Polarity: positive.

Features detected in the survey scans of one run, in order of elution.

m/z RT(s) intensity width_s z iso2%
635.621 1066 5.1e1 6 - -
600.537 1066 3.5e1 11 - -
663.657 1066 3.4e1 8 - -
678.678 1066 3.4e1 2 - -
523.494 1066 3.3e1 11 - -
543.458 1066 2.7e1 4 - -
541.551 1066 2.6e1 8 - -
569.573 1066 2.5e1 6 - -
616.579 1067 5.5e1 7 - -
524.513 1067 4.9e1 6 - -
630.584 1067 4.8e1 4 - -
572.484 1067 4.0e1 7 - -
690.679 1067 3.8e1 6 - -
547.480 1067 3.6e1 5 - -
429.314 1067 3.1e1 4 - -
702.526 1067 1.2e1 6 - -
664.675 1068 4.8e1 7 - -
637.643 1068 4.1e1 4 - -
651.657 1068 3.7e1 4 - -
406.325 1068 3.2e1 5 - -
439.802 1069 3.5e1 3 - -
764.559 1069 1.8e1 4 - -
178.991 1070 4.1e1 4 - -
109.518 1070 2.5e1 3 - -
425.769 1070 3.6e1 3 - -
110.517 1070 3.4e1 4 - -
199.986 1070 3.0e1 3 - -
403.805 1070 2.6e1 4 - -
458.732 1071 1.9e1 6 - -
225.887 1071 1.2e1 5 - -
280.908 1072 1.8e1 4 - -
358.808 1072 5.3e1 7 - -
432.814 1072 1.2e1 3 - -
313.806 1073 4.4e1 3 - -
214.894 1073 3.0e1 4 - -
396.747 1073 2.8e1 4 - -
176.968 1073 1.9e1 3 - -
133.929 1074 5.4e1 3 - -
253.909 1074 4.2e1 5 - -
294.858 1074 3.6e1 7 - -
124.957 1074 2.0e1 4 - -
420.787 1075 3.3e1 4 - -
421.794 1075 2.4e1 6 - -
301.883 1076 3.1e1 3 - -
127.963 1076 2.4e1 6 - -
109.020 1076 2.1e1 15 - -
195.993 1076 1.3e1 4 - -
185.980 1076 3.9e1 3 - -
300.895 1076 3.0e1 6 - -
404.792 1076 1.7e1 4 - -
418.805 1076 1.6e1 5 - -
122.961 1076 1.0e1 5 - -
110.519 1077 3.7e1 16 - -
521.709 1077 1.2e1 3 - -
156.970 1077 4.7e1 6 - -
144.985 1077 2.6e1 7 - -
273.891 1077 1.7e1 4 - -
125.467 1077 1.2e1 8 - -
102.014 1077 1.1e1 10 - -
494.814 1078 4.3e1 6 - -
187.952 1078 1.6e1 9 - -
115.967 1079 4.2e1 9 - -
512.806 1079 2.8e1 5 - -
185.920 1079 1.6e1 5 - -
178.989 1079 1.1e1 4 - -
145.929 1079 3.1e1 7 - -
146.970 1079 2.4e1 9 - -
136.459 1079 2.1e1 10 - -
449.784 1079 1.7e1 4 - -
247.863 1079 1.5e1 3 - -
176.970 1079 1.5e1 4 - -
208.421 1079 1.1e1 5 - -
124.954 1079 1.0e1 4 - -
451.789 1080 2.2e1 4 - -
131.971 1080 1.9e1 9 - -
145.956 1080 1.7e1 6 - -
102.088 1080 1.0e1 7 - -
361.799 1080 1.8e1 7 - -
148.469 1080 1.5e1 7 - -
478.717 1080 1.5e1 9 - -
112.521 1080 1.0e1 3 - -
238.365 1081 2.0e1 5 - -
285.893 1081 2.4e1 6 - -
449.793 1081 1.2e1 4 - -
163.989 1081 1.1e1 4 - -
117.935 1082 2.6e1 6 - -
180.987 1082 1.7e1 5 - -
420.782 1082 1.8e1 3 - -
185.915 1082 1.7e1 6 - -
127.454 1082 1.4e1 14 - -
138.958 1082 1.1e1 3 - -
113.011 1082 1.1e1 6 - -
125.472 1083 1.3e1 7 - -
235.869 1083 1.3e1 6 - -
435.715 1083 1.1e1 4 - -
201.004 1083 5.4e1 5 - -
263.864 1083 4.5e1 5 - -
145.927 1083 3.4e1 5 - -
117.958 1083 2.0e1 6 - -
409.779 1083 1.3e1 6 - -
597.635 1084 2.4e1 9 - -
111.519 1084 1.2e1 4 - -
225.890 1084 9.6e0 7 - -
184.984 1085 2.2e1 4 - -
100.507 1085 2.1e1 4 - -
145.934 1085 3.3e1 5 - -
296.844 1085 1.1e1 4 - -
318.796 1086 3.1e1 7 - -
509.715 1086 2.9e1 5 - -
238.370 1086 1.8e1 8 - -
273.887 1086 1.1e1 3 - -
243.880 1086 1.0e1 5 - -
117.936 1086 2.7e1 7 - -
509.725 1086 2.6e1 6 - -
218.871 1086 1.2e1 5 - -
131.925 1086 1.1e1 6 - -
260.872 1087 3.2e1 11 - -
256.890 1087 3.1e1 5 - -
169.984 1087 2.6e1 4 - -
183.985 1087 1.8e1 5 - -
334.780 1087 1.4e1 4 - -
115.968 1088 4.4e1 8 - -
103.959 1088 1.1e1 2 - -
480.714 1089 3.0e1 5 - -
361.794 1089 1.7e1 6 - -
140.960 1089 2.6e1 7 - -
148.965 1089 1.0e1 6 - -
155.998 1090 2.7e1 5 - -
169.977 1090 2.4e1 4 - -
336.862 1090 1.2e1 6 - -
217.862 1091 2.3e1 2 - -
494.803 1091 1.4e1 4 - -
165.984 1091 9.7e0 4 - -
145.930 1091 3.4e1 8 - -
318.786 1091 2.9e1 9 - -
171.995 1091 2.0e1 4 - -
512.817 1091 1.6e1 4 - -
176.969 1091 1.2e1 10 - -
144.980 1091 1.1e1 5 - -
365.794 1091 1.0e1 8 - -
145.934 1092 3.3e1 5 - -
256.879 1092 2.7e1 6 - -
248.868 1092 1.4e1 3 - -
117.931 1094 2.4e1 4 - -
149.951 1094 2.2e1 5 - -
102.090 1094 1.2e1 10 - -
303.885 1094 3.2e1 6 - -
112.959 1094 2.5e1 5 - -
156.968 1094 2.0e1 2 - -
480.722 1094 1.7e1 3 - -
304.883 1095 2.3e1 2 - -
235.871 1096 1.3e1 5 - -
101.965 1096 9.1e0 5 - -
287.887 1097 4.4e1 6 - -
145.959 1097 2.0e1 4 - -
131.971 1097 1.8e1 6 - -
117.934 1098 2.7e1 3 - -
137.963 1098 1.5e1 4 - -
156.962 1099 1.6e1 2 - -
291.863 1099 1.1e1 8 - -
159.967 1099 5.0e1 10 - -
185.987 1099 2.2e1 6 - -
235.868 1099 1.5e1 3 - -
112.013 1099 1.3e1 7 - -
304.889 1100 2.1e1 6 - -
276.894 1100 1.9e1 5 - -
318.793 1100 1.8e1 7 - -
125.967 1100 9.1e0 4 - -
264.871 1100 1.3e1 5 - -
131.978 1100 1.2e1 4 - -
101.965 1101 1.2e1 3 - -
303.883 1102 2.1e1 6 - -
144.956 1103 1.0e1 4 - -
186.959 1103 5.1e1 20 - -
262.859 1104 1.6e1 3 - -
156.967 1104 1.4e1 4 - -
112.959 1105 2.2e1 5 - -
146.934 1105 1.6e1 5 - -
117.932 1106 2.9e1 5 - -
107.952 1106 1.6e1 11 - -
408.778 1106 2.6e1 4 - -
408.787 1107 2.4e1 6 - -
193.919 1107 1.7e1 5 - -
262.867 1108 2.0e1 4 - -
100.930 1108 1.9e1 9 - -
143.961 1109 4.7e1 16 - -
111.021 1109 1.2e1 3 - -
480.719 1109 1.0e1 4 - -
145.929 1110 3.5e1 10 - -
414.755 1112 1.1e1 5 - -
408.782 1113 3.2e1 6 - -
100.933 1113 2.4e1 4 - -
420.785 1114 9.1e0 6 - -
246.865 1114 4.3e1 8 - -
303.896 1114 1.8e1 6 - -
114.968 1115 2.1e1 7 - -
155.001 1115 3.5e1 8 - -
135.946 1116 3.8e1 11 - -
263.861 1116 2.0e1 4 - -
107.948 1116 1.6e1 3 - -
